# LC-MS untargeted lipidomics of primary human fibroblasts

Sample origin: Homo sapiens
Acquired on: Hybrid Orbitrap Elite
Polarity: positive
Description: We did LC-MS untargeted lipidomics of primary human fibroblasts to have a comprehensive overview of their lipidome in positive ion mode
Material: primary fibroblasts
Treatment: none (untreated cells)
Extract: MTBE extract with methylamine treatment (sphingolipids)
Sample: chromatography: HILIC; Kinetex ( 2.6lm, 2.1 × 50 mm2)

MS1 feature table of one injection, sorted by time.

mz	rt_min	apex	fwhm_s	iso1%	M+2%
332.213	6.88	6.9e3	30	-	-
223.170	6.88	6.3e3	23	-	-
431.261	6.88	5.4e3	6	-	-
375.235	6.88	5.1e3	5	-	-
451.099	6.88	5.0e3	6	-	-
506.420	6.88	4.9e3	7	-	-
382.316	6.88	4.9e3	21	-	-
430.389	6.88	4.3e3	7	-	-
213.149	6.89	3.6e3	6	-	-
470.347	6.90	6.4e3	10	-	-
556.442	6.90	5.5e3	6	-	-
279.232	6.90	4.1e3	7	-	-
349.003	6.92	7.2e3	11	-	-
450.341	6.92	5.5e3	26	-	-
209.201	6.92	4.2e3	5	-	-
309.063	6.92	4.1e3	6	-	-
432.280	6.93	8.4e3	8	-	-
209.139	6.93	6.0e3	9	-	-
340.212	6.93	5.7e3	28	-	-
215.126	6.93	4.2e3	7	-	-
331.169	6.93	4.0e3	19	-	-
792.605	6.93	3.8e3	9	-	-
259.152	6.95	7.3e3	13	-	-
907.259	6.95	5.5e3	11	-	-
472.327	6.95	4.8e3	21	-	-
459.351	6.95	4.6e3	26	-	-
353.252	6.95	4.5e3	8	-	-
453.097	6.95	3.4e3	6	-	-
233.065	6.96	1.6e4	13	-	-
223.154	6.96	6.9e3	16	-	-
707.491	6.96	5.5e3	13	-	-
254.196	6.96	5.4e3	12	-	-
300.202	6.96	4.0e3	5	-	-
285.096	6.97	2.1e4	12	-	-
206.242	6.97	1.4e4	22	-	-
259.098	6.97	1.3e4	7	-	-
324.275	6.97	8.5e3	16	-	-
312.238	6.97	7.1e3	21	-	-
242.072	6.97	7.0e3	25	-	-
382.280	6.97	5.5e3	7	-	-
